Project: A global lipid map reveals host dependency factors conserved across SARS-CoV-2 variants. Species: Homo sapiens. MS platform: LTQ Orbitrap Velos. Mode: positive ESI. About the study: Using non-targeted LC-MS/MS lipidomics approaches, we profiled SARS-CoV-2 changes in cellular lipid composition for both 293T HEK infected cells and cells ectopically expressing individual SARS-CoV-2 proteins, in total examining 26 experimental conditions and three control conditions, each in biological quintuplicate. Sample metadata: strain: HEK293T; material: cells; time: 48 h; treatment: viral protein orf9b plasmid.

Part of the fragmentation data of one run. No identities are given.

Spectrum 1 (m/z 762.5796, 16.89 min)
++++ [50-100%]	621.5140
++ [5-20%]	184.0436 577.5709 704.5593 744.6693
+ [0-5%]	563.6512 603.5719

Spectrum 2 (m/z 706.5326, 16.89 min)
++++ [50-100%]	184.0744
+++ [20-50%]	185.0780
++ [5-20%]	186.0788

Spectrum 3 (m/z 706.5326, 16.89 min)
++++ [50-100%]	184.0511
+++ [20-50%]	185.0545
++ [5-20%]	186.0672

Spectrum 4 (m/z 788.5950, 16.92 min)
++++ [50-100%]	730.5427
+++ [20-50%]	577.5865 589.6252 603.5836 729.7428 770.6459
++ [5-20%]	184.0811 602.6723 605.6343 608.6287 610.6436 647.6230 728.9317 745.7180

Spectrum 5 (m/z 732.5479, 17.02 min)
++++ [50-100%]	184.0467
+++ [20-50%]	185.0542
++ [5-20%]	186.0773

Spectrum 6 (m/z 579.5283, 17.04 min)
++++ [50-100%]	265.2952 266.3134
+++ [20-50%]	238.2661 239.2789 240.2645 267.2860
++ [5-20%]	135.1767 241.3059 247.2534 248.2643 268.2848 322.3570 504.5355 505.5621

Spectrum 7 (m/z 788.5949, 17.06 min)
++++ [50-100%]	603.5525 730.5143
++ [5-20%]	184.0567 589.5903 647.6037 731.1162
+ [0-5%]	463.3711 577.5881 601.6260 770.4992 771.5872

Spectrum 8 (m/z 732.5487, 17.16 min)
++++ [50-100%]	184.0472
+++ [20-50%]	185.0732
++ [5-20%]	186.0751
+ [0-5%]	482.4075

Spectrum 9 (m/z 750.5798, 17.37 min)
++++ [50-100%]	184.0742
++ [5-20%]	185.0783 226.2759 289.0927 324.7312 365.8449 437.2103 698.7704
+ [0-5%]	387.1662 391.9699 429.2429 554.1639 645.9278 707.4597

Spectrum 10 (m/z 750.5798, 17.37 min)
++++ [50-100%]	565.5316 692.5674
+++ [20-50%]	184.1378 392.2725 437.2722 609.5735 707.6625
++ [5-20%]	359.3830 429.3042 495.3654 551.5850 577.6018 691.3630 732.6049

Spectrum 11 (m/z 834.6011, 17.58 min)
++++ [50-100%]	649.4761 747.4510
+++ [20-50%]	258.0101 577.4720 627.4689 746.4746
++ [5-20%]	183.9982 207.9073 733.4122 736.5253 745.4557 752.5089
+ [0-5%]	667.5823 774.5305

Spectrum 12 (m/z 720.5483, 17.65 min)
++++ [50-100%]	184.0743
+++ [20-50%]	185.0779
++ [5-20%]	186.0787 720.5485

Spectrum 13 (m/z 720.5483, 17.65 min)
++++ [50-100%]	184.0429
+++ [20-50%]	185.0495
++ [5-20%]	186.0385

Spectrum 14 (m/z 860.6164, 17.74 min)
++++ [50-100%]	207.9994
++ [5-20%]	120.9668 283.0207 653.5550 675.5360
+ [0-5%]	110.0221 184.0740 264.2704

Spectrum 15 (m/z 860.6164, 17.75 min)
++++ [50-100%]	653.5416 675.4963 773.5219
+++ [20-50%]	207.9126 603.5737 674.5335 762.5572 772.4431 778.4279
++ [5-20%]	258.0612 283.0177 518.4863 536.4214 801.5209

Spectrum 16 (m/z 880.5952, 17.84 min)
++++ [50-100%]	793.4495
++ [5-20%]	735.4768 820.5599 822.5554 862.6202
+ [0-5%]	557.5413 605.6963 615.6493 638.6921 794.3809 821.6259

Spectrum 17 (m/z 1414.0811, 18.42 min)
++++ [50-100%]	706.6172 707.5948 708.5779
++ [5-20%]	720.5794 721.6074 722.6097 890.5723 891.6538
+ [0-5%]	889.5430 1355.0955

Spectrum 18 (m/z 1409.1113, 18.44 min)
++++ [50-100%]	703.5316 706.5184 889.5197
++ [5-20%]	720.5656
+ [0-5%]	717.6257

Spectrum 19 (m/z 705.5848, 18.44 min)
++++ [50-100%]	184.0743
+++ [20-50%]	185.0779
++ [5-20%]	186.0784

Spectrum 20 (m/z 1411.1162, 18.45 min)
++++ [50-100%]	704.6581 705.6705 706.5690 707.5970 708.5869 889.6688 890.6649 891.6372
+++ [20-50%]	703.6847
++ [5-20%]	702.7490 720.6671 721.6169
+ [0-5%]	686.6136 886.5380

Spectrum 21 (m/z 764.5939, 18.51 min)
++++ [50-100%]	184.0728 623.5341
+++ [20-50%]	706.5951
++ [5-20%]	524.4579 579.5515 734.1967 746.6005
+ [0-5%]	591.4998 705.7062 721.5228

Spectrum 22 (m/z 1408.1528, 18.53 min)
++++ [50-100%]	703.6208 704.6262 887.6987
+++ [20-50%]	705.6066 886.8018 888.6693
+ [0-5%]	367.1859 702.2422 718.7715 885.7408

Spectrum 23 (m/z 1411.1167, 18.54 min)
++++ [50-100%]	706.5087 707.5481
++ [5-20%]	720.5613 721.5469 889.4540 890.6348
+ [0-5%]	708.6171 891.6627 892.6104 1354.0377

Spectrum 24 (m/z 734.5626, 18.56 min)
++++ [50-100%]	184.0201
+++ [20-50%]	185.0149
++ [5-20%]	186.0517

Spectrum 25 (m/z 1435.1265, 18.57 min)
++++ [50-100%]	703.5981 732.5684 733.5969 915.6079 916.6471
+++ [20-50%]	704.6011
++ [5-20%]	746.6063 747.6417
+ [0-5%]	718.6725 914.2059

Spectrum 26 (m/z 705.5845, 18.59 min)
++++ [50-100%]	184.0744
+++ [20-50%]	185.0781
++ [5-20%]	186.0788

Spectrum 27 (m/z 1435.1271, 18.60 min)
++++ [50-100%]	703.5679 732.5951 915.6390
++ [5-20%]	731.7848 746.5833 914.7424
+ [0-5%]	717.5536

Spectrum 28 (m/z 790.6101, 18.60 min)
++++ [50-100%]	649.4982 732.5150
+++ [20-50%]	184.0141 591.5881 605.5129
++ [5-20%]	604.5526 610.5914

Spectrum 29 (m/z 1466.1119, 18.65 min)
++++ [50-100%]	732.6104 733.5699 734.5474
++ [5-20%]	746.5284 747.6021 748.5702 916.6111
+ [0-5%]	915.5741 917.6479 1407.1487

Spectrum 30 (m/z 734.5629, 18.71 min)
++++ [50-100%]	184.0495
+++ [20-50%]	185.0629
++ [5-20%]	186.0826

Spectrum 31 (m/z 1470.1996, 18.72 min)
++++ [50-100%]	732.5089 738.6261 915.4917
++ [5-20%]	737.7745 746.5334
+ [0-5%]	752.6639 916.3821

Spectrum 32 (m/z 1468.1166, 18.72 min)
++++ [50-100%]	184.0746
+++ [20-50%]	185.0782
++ [5-20%]	186.0790
+ [0-5%]	125.0006

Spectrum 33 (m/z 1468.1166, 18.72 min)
++++ [50-100%]	733.5831 734.5604 735.5568
+++ [20-50%]	732.5631 736.5244
++ [5-20%]	747.6046 748.5676 749.5928 917.6682 918.6205 1409.0916
+ [0-5%]	746.6707 916.5852

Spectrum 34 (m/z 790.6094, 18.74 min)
++++ [50-100%]	732.5381
+++ [20-50%]	184.0157
++ [5-20%]	591.3606 605.5441 649.5807
+ [0-5%]	603.4348

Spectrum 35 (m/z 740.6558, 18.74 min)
++++ [50-100%]	184.0743
+++ [20-50%]	185.0779
++ [5-20%]	186.0786

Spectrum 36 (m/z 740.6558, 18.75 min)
++++ [50-100%]	184.0420
+++ [20-50%]	185.0535 722.6938
++ [5-20%]	186.0606 599.5802

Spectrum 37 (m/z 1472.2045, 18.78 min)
++++ [50-100%]	733.6063 739.7131 916.6403 917.6084
+++ [20-50%]	732.5934 734.5732 738.6414 740.6252 915.6832
++ [5-20%]	747.6943 915.0162
+ [0-5%]	721.7465 748.6556 1413.1232

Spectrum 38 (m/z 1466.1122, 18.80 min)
++++ [50-100%]	732.6082 733.5937 734.5875
++ [5-20%]	746.5481 747.6083 748.5710 916.5985
+ [0-5%]	731.5969 917.7484 1407.2836

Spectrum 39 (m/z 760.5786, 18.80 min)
++++ [50-100%]	184.0745
+++ [20-50%]	185.0780
++ [5-20%]	186.0788 577.5669
+ [0-5%]	701.5593

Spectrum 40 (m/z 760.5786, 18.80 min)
++++ [50-100%]	184.0143 701.5151
+++ [20-50%]	185.0329
++ [5-20%]	186.0576
+ [0-5%]	577.5632

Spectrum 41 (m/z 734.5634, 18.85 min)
++++ [50-100%]	184.0540
+++ [20-50%]	185.0389
++ [5-20%]	186.0455 482.3431

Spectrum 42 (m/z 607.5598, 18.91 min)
++++ [50-100%]	265.2475 266.2422
+++ [20-50%]	247.2053 248.2557 267.2617 268.2527
++ [5-20%]	135.0614 149.1854 151.1332 249.2242 321.2602 322.2692 532.5374 533.5541

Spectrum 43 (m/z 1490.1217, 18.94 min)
++++ [50-100%]	732.5214 758.5067
++ [5-20%]	746.5276 772.5676 915.5404 941.5464 1431.0127

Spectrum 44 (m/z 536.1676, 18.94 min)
++++ [50-100%]	299.0633
+++ [20-50%]	149.0457 167.0563 281.0526 344.9781 415.0388
++ [5-20%]	91.0578 221.0856 223.0648 239.0963 341.0194 359.0302
+ [0-5%]	225.0442 355.0720

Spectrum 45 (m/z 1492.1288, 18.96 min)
++++ [50-100%]	732.5520 733.6006 734.6085 758.6077 759.6282 760.6102
++ [5-20%]	746.6364 747.7297 748.6943 772.6395 773.5790 774.6578 942.6302 1433.1458

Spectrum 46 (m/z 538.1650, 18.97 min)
++++ [50-100%]	505.0413 521.0554
++ [5-20%]	281.0355 282.0312 283.0432

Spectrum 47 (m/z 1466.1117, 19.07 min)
++++ [50-100%]	732.5371 733.5559 734.5400
++ [5-20%]	746.5082 747.5413 748.5472 916.6628 1407.1116
+ [0-5%]	915.5858 917.6686

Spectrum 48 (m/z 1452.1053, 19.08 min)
++++ [50-100%]	720.5350 732.5706
++ [5-20%]	731.9702 734.5588 746.5667 903.4827 915.6388 1393.0214

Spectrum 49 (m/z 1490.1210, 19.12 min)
++++ [50-100%]	732.5603 758.5870
++ [5-20%]	746.5869 772.5962 915.5315 941.5442 1431.2943

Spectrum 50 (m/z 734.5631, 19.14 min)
++++ [50-100%]	184.0272
+++ [20-50%]	185.0462
++ [5-20%]	186.0266

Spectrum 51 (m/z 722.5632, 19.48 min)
++++ [50-100%]	184.0746
+++ [20-50%]	185.0781
++ [5-20%]	186.0789
+ [0-5%]	722.5607

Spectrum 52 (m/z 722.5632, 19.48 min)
++++ [50-100%]	184.0512
+++ [20-50%]	185.0349
++ [5-20%]	186.0255 598.4844
+ [0-5%]	705.4958

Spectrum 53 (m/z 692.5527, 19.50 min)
++++ [50-100%]	183.9952
+++ [20-50%]	185.0024
++ [5-20%]	186.0212
+ [0-5%]	451.2602 452.3289

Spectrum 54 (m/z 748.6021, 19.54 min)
++++ [50-100%]	184.0744
+++ [20-50%]	185.0779
++ [5-20%]	186.0787

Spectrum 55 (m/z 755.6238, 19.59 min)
++++ [50-100%]	184.0743
+++ [20-50%]	185.0779
++ [5-20%]	186.0786
+ [0-5%]	755.6275

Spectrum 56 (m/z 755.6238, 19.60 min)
++++ [50-100%]	184.0724
+++ [20-50%]	185.0486
++ [5-20%]	186.0537 696.5379
+ [0-5%]	695.5109

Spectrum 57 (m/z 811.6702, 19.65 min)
++++ [50-100%]	753.6235
+++ [20-50%]	184.0463 714.6108
++ [5-20%]	185.0867 207.9720 605.6851 627.6182 725.4368 752.9323 794.4573
+ [0-5%]	186.0234 671.5638 768.6368 769.5329

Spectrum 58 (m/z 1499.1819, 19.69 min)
++++ [50-100%]	746.5112 753.5862
++ [5-20%]	752.9320 760.5332 767.7077 929.5367 936.6797 1440.0031

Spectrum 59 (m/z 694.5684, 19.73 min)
++++ [50-100%]	184.0745
+++ [20-50%]	185.0781
++ [5-20%]	186.0789

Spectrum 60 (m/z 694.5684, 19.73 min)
++++ [50-100%]	184.0429
+++ [20-50%]	185.0335
++ [5-20%]	186.0471
